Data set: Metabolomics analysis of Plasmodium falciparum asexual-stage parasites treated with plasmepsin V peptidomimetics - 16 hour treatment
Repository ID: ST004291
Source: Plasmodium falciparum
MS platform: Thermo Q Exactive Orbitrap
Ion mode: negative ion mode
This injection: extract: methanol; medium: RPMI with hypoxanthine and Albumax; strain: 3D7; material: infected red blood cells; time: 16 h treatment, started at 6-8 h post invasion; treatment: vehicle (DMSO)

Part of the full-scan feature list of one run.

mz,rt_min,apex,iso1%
958.662,7.29,7.5e4,-
1003.672,7.31,9.1e4,-
754.418,7.31,5.6e4,-
819.561,7.31,5.5e4,-
746.756,7.31,5.4e4,-
848.664,7.32,1.2e5,-
864.734,7.32,1.1e5,-
813.736,7.32,9.9e4,-
235.170,7.32,8.0e4,-
188.912,7.34,9.3e4,-
504.860,7.34,8.6e4,-
122.958,7.34,8.1e4,-
758.777,7.36,1.4e5,-
281.249,7.36,1.0e5,-
960.672,7.36,5.6e4,-
895.654,7.36,5.2e4,-
256.236,7.37,1.3e5,-
420.877,7.37,1.0e5,-
648.119,7.37,7.7e4,-
887.690,7.37,6.1e4,-
792.246,7.39,8.5e4,-
966.013,7.39,7.3e4,-
250.145,7.39,6.3e4,-
919.707,7.39,4.9e4,-
100.998,7.40,7.3e4,-
312.012,7.40,5.7e4,-
377.158,7.40,5.6e4,-
878.214,7.40,5.6e4,-
122.985,7.42,1.0e5,-
932.696,7.42,6.5e4,-
130.087,7.42,6.3e4,-
134.061,7.42,5.9e4,-
744.557,7.42,5.8e4,-
238.109,7.44,1.1e5,-
227.202,7.44,9.1e4,-
220.147,7.44,8.3e4,-
864.726,7.44,7.5e4,-
164.900,7.44,7.2e4,-
233.155,7.44,6.3e4,-
382.207,7.44,5.2e4,-
239.140,7.45,1.9e5,-
339.200,7.45,1.5e5,-
162.903,7.45,1.0e5,-
1056.651,7.45,6.3e4,-
1037.661,7.45,6.2e4,-
871.659,7.45,5.9e4,-
185.155,7.45,5.4e4,-
809.791,7.45,5.1e4,-
221.155,7.47,1.2e5,-
326.188,7.49,9.4e4,-
211.134,7.49,9.3e4,-
165.019,7.49,8.2e4,-
182.989,7.49,7.0e4,-
160.077,7.49,5.4e4,-
1089.640,7.49,5.2e4,-
381.203,7.50,2.0e5,-
178.051,7.50,1.9e5,-
213.186,7.50,9.6e4,-
751.551,7.50,8.4e4,-
122.977,7.50,7.4e4,-
726.584,7.50,5.3e4,-
277.145,7.52,1.8e5,-
199.007,7.52,1.2e5,-
386.182,7.52,1.0e5,-
155.091,7.52,9.0e4,-
901.704,7.52,8.3e4,-
281.140,7.52,7.6e4,-
122.958,7.52,7.3e4,-
630.834,7.52,5.4e4,-
144.111,7.53,2.0e5,-
171.139,7.53,1.6e5,-
764.569,7.53,1.4e5,-
297.153,7.53,1.4e5,-
279.233,7.53,6.0e4,-
735.533,7.53,5.8e4,-
122.000,7.55,1.7e5,-
171.012,7.55,8.4e4,-
133.066,7.55,6.3e4,-
652.788,7.57,1.6e5,-
199.171,7.57,1.5e5,-
129.092,7.57,9.4e4,-
212.075,7.57,7.7e4,-
582.342,7.58,1.3e5,-
544.266,7.58,1.0e5,-
173.118,7.60,2.8e5,-
480.309,7.60,2.2e5,-
575.351,7.60,2.1e5,-
112.986,7.60,1.8e5,-
623.240,7.60,1.8e5,-
207.139,7.60,1.6e5,-
260.129,7.61,2.2e5,-
213.114,7.61,2.0e5,-
287.161,7.61,2.0e5,-
112.833,7.61,1.9e5,-
145.087,7.61,1.8e5,-
524.300,7.61,1.7e5,-
335.101,7.61,1.7e5,-
173.082,7.61,1.5e5,-
207.150,7.61,1.5e5,-
127.077,7.61,1.4e5,-
137.025,7.63,1.6e5,-
213.077,7.63,1.4e5,-
201.114,7.63,1.4e5,-
769.224,7.63,1.3e5,-
92.066,7.63,1.0e5,-
725.259,7.64,2.9e5,-
309.992,7.64,2.5e5,-
117.056,7.64,2.5e5,-
713.475,7.64,2.3e5,-
455.949,7.64,2.2e5,-
87.045,7.64,2.1e5,-
147.066,7.64,1.5e5,-
415.957,7.66,2.3e5,-
254.698,7.66,1.9e5,-
408.413,7.66,1.8e5,-
375.426,7.66,1.7e5,-
389.136,7.66,1.6e5,-
349.985,7.66,1.6e5,-
521.922,7.66,1.3e5,-
815.378,7.66,1.3e5,-
826.370,7.66,1.2e5,-
482.756,7.67,2.3e5,-
481.751,7.67,1.4e5,-
428.409,7.67,1.3e5,-
158.991,7.67,1.2e5,-
94.981,7.69,2.3e5,-
198.984,7.69,1.2e5,-
864.726,7.69,1.1e5,-
139.054,7.69,4.5e4,-
355.431,7.70,1.2e5,-
228.894,7.70,1.1e5,-
580.814,7.72,5.1e4,-
228.973,7.74,2.4e5,-
100.998,7.74,1.3e5,-
274.926,7.74,5.2e4,-
613.801,7.75,2.8e5,-
163.964,7.75,1.2e5,-
284.268,7.75,1.0e5,-
188.971,7.77,2.7e5,-
526.832,7.77,2.6e5,-
833.744,7.77,1.1e5,-
772.246,7.77,1.0e5,-
876.691,7.77,9.4e4,-
228.908,7.78,2.1e5,-
122.958,7.78,1.6e5,-
122.953,7.78,1.4e5,-
122.978,7.78,1.3e5,-
334.855,7.78,1.1e5,-
441.891,7.78,7.0e4,-
122.000,7.78,5.3e4,-
826.731,7.80,1.2e5,-
270.929,7.80,1.0e5,-
377.983,7.80,5.0e4,-
208.954,7.81,2.7e5,-
873.673,7.81,1.2e5,-
508.836,7.81,1.1e5,-
239.140,7.81,8.6e4,-
400.922,7.81,7.2e4,-
633.298,7.81,4.9e4,-
171.066,7.81,4.8e4,-
754.085,7.83,2.2e5,-
811.762,7.83,1.3e5,-
736.800,7.83,1.1e5,-
171.139,7.83,5.2e4,-
303.909,7.85,2.0e5,-
749.765,7.85,1.3e5,-
747.790,7.85,1.2e5,-
199.170,7.85,1.1e5,-
826.371,7.85,9.6e4,-
112.986,7.85,4.5e4,-
613.300,7.86,1.4e5,-
674.798,7.86,1.2e5,-
614.802,7.86,1.1e5,-
233.060,7.86,7.7e4,-
932.693,7.86,4.7e4,-
780.761,7.88,1.4e5,-
294.869,7.88,1.3e5,-
228.913,7.88,1.2e5,-
560.317,7.88,1.1e5,-
694.809,7.88,9.5e4,-
878.212,7.88,5.2e4,-
290.933,7.88,4.8e4,-
167.961,7.89,2.2e5,-
188.906,7.89,1.7e5,-
228.887,7.89,1.6e5,-
308.125,7.89,1.1e5,-
683.820,7.89,9.6e4,-
194.049,7.91,2.3e5,-
379.890,7.91,1.4e5,-
944.023,7.91,9.8e4,-
185.971,7.92,2.8e5,-
339.200,7.92,8.6e4,-
294.877,7.92,8.1e4,-
630.833,7.92,7.6e4,-
705.798,7.94,1.4e5,-
169.098,7.94,1.4e5,-
162.967,7.94,9.0e4,-
723.456,7.94,8.9e4,-
599.835,7.94,8.5e4,-
122.951,7.96,1.6e5,-
